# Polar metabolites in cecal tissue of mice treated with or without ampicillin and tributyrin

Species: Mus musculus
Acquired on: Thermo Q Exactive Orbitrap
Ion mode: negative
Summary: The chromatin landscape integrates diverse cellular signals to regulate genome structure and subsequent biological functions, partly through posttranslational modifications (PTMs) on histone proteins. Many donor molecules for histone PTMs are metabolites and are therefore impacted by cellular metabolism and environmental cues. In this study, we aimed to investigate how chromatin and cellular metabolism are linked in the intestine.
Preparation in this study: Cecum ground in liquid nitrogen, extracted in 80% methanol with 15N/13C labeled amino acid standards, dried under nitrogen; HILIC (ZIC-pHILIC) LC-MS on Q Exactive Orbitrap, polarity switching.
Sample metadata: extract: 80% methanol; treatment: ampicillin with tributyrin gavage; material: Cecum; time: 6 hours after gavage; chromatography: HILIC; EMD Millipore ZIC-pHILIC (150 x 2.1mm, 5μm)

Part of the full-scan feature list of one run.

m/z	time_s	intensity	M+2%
711.221	948	1.5e5	-
478.090	948	9.6e4	6
689.192	948	5.2e4	-
446.119	948	4.7e4	-
209.030	949	3.8e5	-
197.003	949	6.6e4	-
202.997	949	5.3e4	-
837.229	949	5.4e4	10
343.020	951	3.5e5	6
363.033	951	3.3e5	5
381.044	951	1.6e5	17
238.994	951	9.8e4	-
248.984	951	4.2e4	-
174.013	951	4.0e4	-
186.041	951	3.7e4	-
663.049	951	1.0e5	7
752.061	951	3.7e4	-
229.012	953	1.9e5	-
299.027	953	4.4e4	-
270.932	953	3.9e4	-
580.047	953	5.9e4	-
159.030	955	2.9e5	-
116.929	955	5.8e4	-
132.057	955	5.2e4	-
598.037	955	4.9e4	-
620.019	955	4.6e4	-
515.056	957	1.2e5	5
448.004	957	1.2e5	-
647.065	957	7.0e4	8
750.059	957	6.7e4	-
533.067	957	5.9e4	-
463.978	957	4.8e4	-
622.061	957	3.8e4	-
258.038	959	2.0e5	-
316.034	959	1.9e5	-
291.083	959	5.2e4	-
529.118	959	2.5e5	5
681.140	959	8.9e4	8
549.132	959	6.9e4	-
853.053	959	6.0e4	-
166.015	961	1.1e5	-
341.004	961	6.5e4	-
379.028	961	4.6e4	-
493.027	961	1.8e5	-
659.041	961	1.0e5	-
534.065	961	9.3e4	-
461.078	961	5.4e4	-
504.078	961	5.3e4	-
504.000	961	4.7e4	-
656.135	961	4.0e4	-
675.015	961	3.6e4	-
171.041	963	1.7e5	-
122.025	963	1.7e5	-
232.010	963	1.0e5	-
361.018	963	1.0e5	-
145.052	963	3.8e4	-
527.102	963	3.7e5	-
637.059	963	2.6e5	6
723.202	963	1.7e5	7
575.128	963	1.0e5	8
557.117	963	9.3e4	-
848.094	963	8.7e4	7
561.148	963	7.0e4	-
453.070	963	5.4e4	-
870.077	963	3.8e4	-
613.051	963	3.8e4	-
715.217	963	3.7e4	-
224.023	965	2.8e5	-
338.989	965	1.1e5	-
253.050	965	3.9e4	-
603.159	965	2.4e5	7
568.140	965	1.7e5	5
573.112	965	1.3e5	-
443.047	965	1.0e5	4
602.162	965	6.1e4	-
779.177	965	5.1e4	-
722.206	965	4.6e4	-
421.064	967	1.8e5	-
124.007	967	1.5e5	-
247.984	967	4.2e4	-
865.118	967	1.2e5	-
591.062	967	3.7e4	-
120.981	968	3.8e5	-
211.025	968	9.1e4	-
289.995	968	7.8e4	-
102.056	968	5.0e4	-
125.900	968	4.3e4	-
80.963	968	4.1e4	-
98.974	968	3.7e4	-
654.083	969	1.5e5	-
501.031	969	1.2e5	7
817.110	969	8.4e4	-
670.057	969	6.2e4	-
839.093	969	5.4e4	-
464.081	969	3.9e4	-
286.003	970	5.3e4	-
460.086	971	6.5e4	-
623.203	971	4.0e4	-
99.009	972	3.7e5	-
73.000	972	1.6e5	-
88.988	972	9.9e4	-
163.040	972	4.6e4	-
60.977	972	3.7e4	-
773.120	972	1.1e5	-
769.111	972	6.8e4	-
824.177	972	4.6e4	-
662.158	972	4.6e4	-
605.117	972	4.3e4	-
107.036	974	1.8e5	-
110.036	974	6.7e4	-
220.988	974	5.1e4	-
92.026	974	5.1e4	-
136.052	974	3.8e4	-
108.020	974	3.6e4	-
558.077	974	2.4e5	4
552.145	974	1.2e5	-
562.083	974	1.1e5	-
534.093	974	5.4e4	-
222.008	976	2.0e5	-
124.007	976	1.7e5	-
243.027	976	1.6e5	-
68.051	976	9.2e4	-
584.066	976	4.9e4	-
559.133	976	4.4e4	-
703.102	976	4.1e4	-
628.056	976	3.7e4	-
115.044	978	2.4e5	-
387.114	978	1.5e5	-
359.062	978	1.3e5	-
341.109	978	5.0e4	-
219.978	978	4.9e4	-
470.152	978	3.7e4	-
294.083	980	2.6e5	-
190.018	980	1.9e5	-
239.034	980	8.1e4	-
163.025	980	7.8e4	-
194.025	980	7.1e4	-
192.023	980	4.4e4	-
711.221	980	3.6e5	8
488.059	980	6.9e4	-
514.049	980	4.0e4	-
85.030	982	2.4e5	-
71.054	982	4.9e4	-
61.008	982	3.7e4	-
482.128	982	1.9e5	-
806.234	982	1.1e5	10
548.184	982	7.7e4	-
467.091	982	7.1e4	-
502.178	982	6.0e4	-
485.102	982	5.2e4	8
223.046	984	1.8e5	-
281.031	984	1.0e5	-
113.055	984	4.1e4	-
276.084	984	3.8e4	-
643.197	984	4.4e4	-
207.999	985	1.3e5	-
121.030	985	1.1e5	-
116.035	985	1.0e5	-
178.978	985	6.5e4	-
303.013	985	5.0e4	-
201.052	985	5.0e4	-
118.966	985	4.1e4	-
60.977	985	3.8e4	-
319.115	987	9.3e4	-
185.007	987	6.0e4	-
399.046	987	4.0e4	-
61.009	987	3.6e4	-
94.981	989	6.3e4	-
146.961	989	6.1e4	-
233.078	989	5.3e4	-
253.050	991	5.3e4	-
107.036	991	5.3e4	-
333.059	993	3.0e5	-
126.031	993	1.7e5	-
160.025	993	1.7e5	-
291.072	993	1.2e5	-
483.126	994	8.0e4	6
644.181	994	4.9e4	6
229.012	995	3.0e5	-
116.929	995	5.7e4	-
125.900	995	4.4e4	-
259.971	995	4.2e4	-
221.060	995	4.2e4	-
194.997	997	1.6e5	-
322.044	997	1.3e5	-
237.989	997	9.4e4	-
105.019	997	9.1e4	-
610.166	1000	1.8e5	7
207.015	1001	3.1e5	-
60.009	1001	1.3e5	-
125.036	1001	1.2e5	-
216.928	1001	9.6e4	-
326.989	1001	8.3e4	-
170.997	1001	5.5e4	-
198.918	1001	5.4e4	-
489.042	1001	6.7e4	-
476.959	1001	4.2e4	-
453.069	1001	3.7e4	-
106.041	1003	2.6e5	-
254.913	1003	1.1e5	-
314.905	1003	8.0e4	-
256.977	1003	6.8e4	-
210.008	1003	6.4e4	-
146.082	1003	5.4e4	-
195.992	1003	5.2e4	-
236.903	1003	4.7e4	-
232.902	1003	4.4e4	-
196.951	1003	4.1e4	-
166.018	1003	3.7e4	-
330.879	1003	3.7e4	-
699.116	1003	1.1e5	7
480.982	1003	5.2e4	-
450.839	1003	3.7e4	-
292.923	1005	2.3e5	-
356.999	1005	2.0e5	-
96.960	1005	1.6e5	-
196.895	1005	9.5e4	-
334.880	1005	5.4e4	-
125.900	1005	3.8e4	-
439.086	1005	2.3e5	5
519.052	1005	1.5e5	-
512.822	1005	6.0e4	-
537.063	1005	4.2e4	-
738.985	1005	3.6e4	-
167.002	1007	7.1e4	-
261.038	1007	6.8e4	-
341.109	1007	5.8e4	-
99.020	1007	4.9e4	-
549.167	1007	1.7e5	-
525.035	1007	5.9e4	10
443.141	1007	4.8e4	-
387.115	1009	1.1e5	-
72.999	1009	1.0e5	-
266.967	1009	3.8e4	-
541.030	1009	2.7e5	-
597.056	1009	7.4e4	6
123.902	1011	1.2e5	-
142.975	1011	3.9e4	-
841.170	1011	5.4e4	12
497.115	1011	4.6e4	-
182.997	1012	1.3e5	-
806.234	1013	9.3e4	14
519.157	1013	4.9e4	-
168.991	1014	2.5e5	-
115.040	1014	9.9e4	-
154.087	1014	5.5e4	-
560.140	1014	2.1e5	6
691.212	1014	1.2e5	12
779.208	1014	5.2e4	-
673.201	1014	4.1e4	-
203.104	1016	6.4e4	-
831.180	1016	5.9e4	-
847.153	1016	4.0e4	-
795.182	1016	4.0e4	-
701.192	1016	3.6e4	-
133.064	1018	1.8e5	-
258.038	1018	5.0e4	-
799.237	1018	1.2e5	10
274.025	1020	1.4e5	-
181.072	1020	4.6e4	-
629.135	1020	1.7e5	7
73.000	1021	2.7e5	-
132.964	1021	1.8e5	-
59.014	1021	1.0e5	-
72.993	1023	3.6e5	-
153.000	1023	1.1e5	-
289.033	1023	1.0e5	-
135.021	1023	8.2e4	-
230.991	1023	7.4e4	-
117.008	1023	6.9e4	-
73.029	1023	4.5e4	-
60.977	1023	4.0e4	-
96.009	1023	3.8e4	-
349.022	1025	5.0e4	-
133.212	1025	4.8e4	-
72.017	1025	3.8e4	-
112.023	1027	2.2e5	-
86.025	1027	4.2e4	-
192.051	1027	3.8e4	-
772.219	1027	8.6e4	14
625.949	1029	2.6e5	5
603.966	1029	1.5e5	-
573.964	1029	1.5e5	15
723.923	1029	6.7e4	-
739.897	1029	5.4e4	-
647.932	1029	4.1e4	-
129.019	1031	1.3e5	-
133.064	1031	7.4e4	-
189.052	1031	4.0e4	-
143.035	1031	3.7e4	-
527.971	1031	1.6e5	4
641.922	1031	1.4e5	13
543.945	1031	8.8e4	9
790.213	1031	5.6e4	-
663.904	1031	4.6e4	-
761.880	1031	4.0e4	-
296.008	1033	2.5e5	-
402.995	1033	2.0e5	-
96.960	1033	1.1e5	-
146.010	1033	6.0e4	-
170.997	1033	5.2e4	-
92.007	1033	4.9e4	-
289.115	1033	3.7e4	-
261.007	1035	8.3e4	-
196.895	1035	8.2e4	-
74.025	1035	7.5e4	-
125.900	1035	4.0e4	-
277.002	1037	5.6e4	-
194.997	1037	3.8e4	-
587.030	1037	1.3e5	-
700.981	1037	1.1e5	13
603.004	1037	8.8e4	12
782.985	1037	5.7e4	-
706.990	1037	4.9e4	-
663.025	1037	3.8e4	-
193.035	1038	1.1e5	-
119.035	1038	5.0e4	-
685.008	1039	2.0e5	-
722.963	1039	5.1e4	-
549.168	1041	7.8e4	-
481.050	1041	6.5e4	-
460.028	1041	5.6e4	-
362.051	1042	3.4e5	-
125.036	1042	1.2e5	-
482.010	1043	4.4e4	-
106.041	1044	2.4e5	-
232.902	1044	6.5e4	-
198.918	1044	5.8e4	-
294.083	1044	4.0e4	-
125.900	1044	3.9e4	-
128.010	1046	3.5e5	-
126.031	1046	1.6e5	-
182.997	1046	1.1e5	-
216.928	1046	8.8e4	-
202.997	1046	8.2e4	-
242.034	1048	8.1e4	-
455.085	1048	4.5e4	-
59.014	1050	7.1e4	-
420.045	1050	4.5e4	-
393.008	1050	4.0e4	-
742.069	1050	1.8e5	-
536.069	1050	4.5e4	-
620.021	1050	3.9e4	-
404.014	1052	6.5e4	-
79.957	1052	4.1e4	-
125.900	1052	3.6e4	-
439.054	1052	1.2e5	-
73.000	1054	1.1e5	-
89.941	1054	4.3e4	-
426.012	1054	3.7e4	-
456.022	1054	7.6e4	-
551.071	1054	5.8e4	-
476.959	1054	4.2e4	-
126.003	1056	5.1e4	-
72.993	1056	4.0e4	-
175.036	1056	3.7e4	-
519.053	1056	7.8e4	10
112.052	1058	3.3e5	-
221.030	1058	1.2e5	-
356.999	1058	9.3e4	-
132.030	1058	5.5e4	-
381.985	1058	5.3e4	-
103.040	1060	2.4e5	-
174.947	1060	7.8e4	-
188.982	1060	5.3e4	-
318.094	1060	5.0e4	-
445.016	1060	5.3e4	-
213.008	1062	9.7e4	-
241.060	1062	4.6e4	-
103.004	1062	3.9e4	-
188.020	1062	3.7e4	-
515.126	1062	4.7e4	-
217.977	1064	7.5e4	-
275.088	1064	3.7e4	-
117.019	1066	1.0e5	-
60.977	1066	3.8e4	-
827.269	1066	2.3e5	10
118.999	1067	2.0e5	-
395.023	1067	8.1e4	-
72.993	1067	5.1e4	-
100.988	1067	4.5e4	-
873.274	1068	1.3e5	10
112.052	1069	3.2e5	-
243.062	1069	1.6e5	-
291.018	1069	8.2e4	-
313.004	1069	3.7e4	-
765.102	1070	3.6e4	-
261.073	1071	1.6e5	-
192.023	1071	4.9e4	-
77.004	1073	4.3e4	-
744.085	1074	3.2e5	7
546.076	1074	8.9e4	-
554.063	1074	6.1e4	-
475.061	1074	4.5e4	-
164.957	1075	2.1e5	-
271.057	1075	1.5e5	-
120.994	1075	7.4e4	-
124.007	1075	6.6e4	-
371.538	1075	6.0e4	-
643.118	1076	8.1e4	18
